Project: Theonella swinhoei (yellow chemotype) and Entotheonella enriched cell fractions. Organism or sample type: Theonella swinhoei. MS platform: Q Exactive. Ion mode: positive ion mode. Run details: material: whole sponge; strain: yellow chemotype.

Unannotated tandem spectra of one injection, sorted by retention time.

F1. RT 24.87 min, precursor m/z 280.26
(90.948,3)
(116.964,2)
(118.943,21)
(136.953,13)
(149.023,36)
(150.027,4)
(160.989,46)
(161.992,3)
(177.005,3)
(179.000,100)
(180.002,7)
(197.011,3)
(230.868,2)

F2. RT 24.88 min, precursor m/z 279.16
(72.938,2)
(90.948,3)
(116.964,2)
(118.943,18)
(136.953,13)
(149.023,34)
(150.027,3)
(158.994,3)
(160.989,47)
(161.992,3)
(177.005,5)
(179.000,100)
(180.002,7)
(197.011,3)
(230.868,2)

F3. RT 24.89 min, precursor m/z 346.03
(87.045,2)
(89.060,9)
(98.985,100)
(133.086,6)
(174.992,30)
(176.989,12)
(251.000,3)
(252.997,3)

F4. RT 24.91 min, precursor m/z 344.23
(87.045,2)
(89.060,13)
(98.985,100)
(133.086,10)
(174.992,37)
(176.989,8)
(177.112,2)
(251.000,5)
(252.997,3)

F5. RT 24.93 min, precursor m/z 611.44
(133.086,4)
(167.056,4)
(199.169,16)
(221.084,2)
(227.200,100)
(228.204,16)
(239.095,12)
(240.095,3)
(268.978,2)
(285.009,20)
(286.010,5)
(287.007,3)
(299.061,13)
(300.062,4)
(301.059,2)
(303.020,3)
(344.976,2)
(355.070,21)
(356.070,9)
(357.068,5)
(418.995,5)

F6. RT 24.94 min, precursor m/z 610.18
(133.086,4)
(167.056,3)
(227.200,100)
(228.204,10)
(239.095,7)
(285.009,10)
(286.010,2)
(299.061,7)
(355.069,12)
(356.070,4)
(418.995,3)

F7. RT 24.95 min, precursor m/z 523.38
(113.060,3)
(133.086,7)
(167.055,4)
(184.073,3)
(199.169,28)
(227.200,100)
(228.204,17)
(299.062,6)
(300.062,5)
(301.059,9)
(302.059,2)
(346.974,3)
(407.816,7)
(423.833,2)
(425.827,17)
(426.836,4)
(443.838,8)
(444.838,3)
(481.815,8)
(482.815,2)

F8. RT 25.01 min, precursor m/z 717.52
(173.059,3)
(199.169,50)
(200.173,5)
(227.200,100)
(228.204,19)
(433.372,3)
(477.398,3)
(515.323,2)
(521.424,3)
(697.528,17)
(698.530,6)
(715.539,17)

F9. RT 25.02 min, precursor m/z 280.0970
(57.071,8)
(72.938,4)
(74.953,2)
(89.940,3)
(90.948,7)
(116.948,3)
(116.964,3)
(118.943,56)
(131.987,2)
(136.953,38)
(148.990,3)
(149.023,47)
(150.027,5)
(160.989,51)
(161.992,3)
(177.005,4)
(179.000,100)
(180.003,7)
(197.011,3)
(230.868,3)

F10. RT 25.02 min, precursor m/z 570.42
(133.086,8)
(177.112,2)
(199.169,14)
(200.163,5)
(227.201,100)
(228.204,22)
(229.206,2)

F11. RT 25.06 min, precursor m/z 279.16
(90.948,3)
(116.964,2)
(118.943,19)
(136.953,13)
(149.023,30)
(150.027,3)
(158.994,2)
(160.990,49)
(161.992,3)
(177.005,5)
(179.000,100)
(180.003,6)
(197.011,3)

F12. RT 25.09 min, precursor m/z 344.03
(87.045,2)
(89.060,14)
(98.985,100)
(133.086,11)
(174.992,39)
(176.989,8)
(251.000,5)
(252.997,3)
